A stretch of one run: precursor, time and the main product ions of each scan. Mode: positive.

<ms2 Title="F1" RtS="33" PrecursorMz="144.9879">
<moz>62.0189 79.0214 114.9861 134.9196 123.9914 61.0111 90.9476 127.0389 116.9091 105.9808 99.0440 63.9981 72.9373 71.9296 70.9581</moz>
<abundance>100 62 60 46 43 9 7 7 7 5 5 4 4 3 3</abundance>
</ms2>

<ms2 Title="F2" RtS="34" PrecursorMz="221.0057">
<moz>161.0023 221.0057 205.9822 159.0066 61.0111 160.9515 79.0215</moz>
<abundance>100 89 17 9 5 5 3</abundance>
</ms2>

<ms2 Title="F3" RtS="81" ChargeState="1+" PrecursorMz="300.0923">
<moz>300.0914 228.0346 227.0308 189.0547 238.7521 73.9370</moz>
<abundance>100 35 13 10 4 3</abundance>
</ms2>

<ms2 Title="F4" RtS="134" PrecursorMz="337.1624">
<moz>319.0601 337.1620 291.0651 263.0704</moz>
<abundance>100 40 16 10</abundance>
</ms2>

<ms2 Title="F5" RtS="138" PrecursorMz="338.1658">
<moz>338.1662 320.0636 292.0692 264.0742 177.0540 79.9929 211.0162</moz>
<abundance>100 97 17 10 3 3 3</abundance>
</ms2>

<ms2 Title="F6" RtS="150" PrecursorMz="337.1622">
<moz>319.0599 337.1622 291.0650 263.0699</moz>
<abundance>100 42 17 14</abundance>
</ms2>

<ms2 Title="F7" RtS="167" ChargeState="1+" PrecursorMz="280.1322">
<moz>196.0649 200.0596 262.1125 144.0333 257.7121 113.0903 260.3020</moz>
<abundance>100 14 9 8 4 4 4</abundance>
</ms2>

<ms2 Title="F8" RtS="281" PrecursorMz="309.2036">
<moz>309.2036 291.1018 263.1060 221.0595 149.0231 94.9928</moz>
<abundance>100 20 6 2 2 2</abundance>
</ms2>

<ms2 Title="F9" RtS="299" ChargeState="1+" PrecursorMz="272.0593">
<moz>272.0591 262.0745 244.0650 56.9653 222.1057 219.8544 101.8942 75.9205 103.9645</moz>
<abundance>100 72 57 49 39 32 26 25 25</abundance>
</ms2>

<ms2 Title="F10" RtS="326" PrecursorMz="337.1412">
<moz>337.1410 294.0514 289.1194 309.0764 319.0600 279.0639 156.9228</moz>
<abundance>100 20 14 12 9 5 3</abundance>
</ms2>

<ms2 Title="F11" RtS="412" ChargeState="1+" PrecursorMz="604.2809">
<moz>234.0710 604.2827 433.1919 343.1264 244.0915 172.0345 262.1018 162.0497 431.1940 62.9823 91.8642 532.7086 310.7687 367.8558 199.8104 337.0220 405.0596 250.8849</moz>
<abundance>100 40 34 29 22 22 14 10 9 6 6 5 5 5 5 5 5 5</abundance>
</ms2>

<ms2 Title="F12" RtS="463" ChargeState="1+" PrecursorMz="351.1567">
<moz>351.1572 346.0331 328.0204 319.1313 90.9768 261.0962 300.9992</moz>
<abundance>100 24 13 6 6 5 5</abundance>
</ms2>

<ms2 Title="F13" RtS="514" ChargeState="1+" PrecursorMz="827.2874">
<moz>439.1362 411.1415 254.0191 255.0263 238.9950 339.0834 83.0491 225.0155 209.1145 85.0647 207.0980</moz>
<abundance>100 56 15 9 8 6 6 5 5 5 5</abundance>
</ms2>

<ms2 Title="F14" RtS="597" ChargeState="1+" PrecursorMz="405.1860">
<moz>205.0082 62.9821 405.1846 343.1866 222.8708 83.9584 249.9342</moz>
<abundance>100 44 16 8 4 4 4</abundance>
</ms2>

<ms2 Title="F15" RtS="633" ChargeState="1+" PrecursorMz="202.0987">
<moz>202.0987 187.0753 159.0805 131.9472 54.0494 68.9235</moz>
<abundance>100 78 23 4 4 3</abundance>
</ms2>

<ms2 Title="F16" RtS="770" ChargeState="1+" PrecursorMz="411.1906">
<moz>411.1849 345.1370 327.1269 239.0224 114.9899</moz>
<abundance>100 61 26 24 7</abundance>
</ms2>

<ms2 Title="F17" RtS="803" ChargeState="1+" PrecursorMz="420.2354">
<moz>420.2357 319.1389 318.1364 405.2132 317.1340 350.1568 304.1161 349.1554 303.1122 389.2180 288.1216 287.1169 319.1042 316.1304 374.1949 334.1290 373.1872 302.1096 113.9407 404.2080 388.2105 284.0478 70.0772 88.8989 66.9614 65.9304</moz>
<abundance>100 90 52 30 30 23 17 15 13 12 9 8 7 6 6 5 4 4 4 4 4 4 3 3 3 3</abundance>
</ms2>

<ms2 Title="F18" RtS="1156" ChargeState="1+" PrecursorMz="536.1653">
<moz>299.0618 167.0555 91.0576 281.0510 149.0448 344.9769 415.0344 239.0943 359.0290 73.0472 223.0643 221.0851 283.0309 225.0431 532.8987</moz>
<abundance>100 35 20 13 13 12 10 7 7 7 6 4 4 4 3</abundance>
</ms2>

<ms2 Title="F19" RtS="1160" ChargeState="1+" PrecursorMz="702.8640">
<moz>226.9518 158.9647 90.9767 362.9265 64.9776 434.1828 210.0683 180.8629 67.9344 51.0155</moz>
<abundance>100 41 40 20 6 6 5 5 5 4</abundance>
</ms2>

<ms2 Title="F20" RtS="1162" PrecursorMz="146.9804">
<moz>124.0149 123.9644 142.0255 64.9277 97.0076 105.9538 122.0193</moz>
<abundance>100 41 13 8 5 4 4</abundance>
</ms2>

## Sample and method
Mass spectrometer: Q Exactive
Preparation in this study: Natural product library plates analysed by LC-MS/MS, Q Exactive, positive ionisation mode.
Method: Q Exactive, positive mode
Material: natural product library plate
Dataset: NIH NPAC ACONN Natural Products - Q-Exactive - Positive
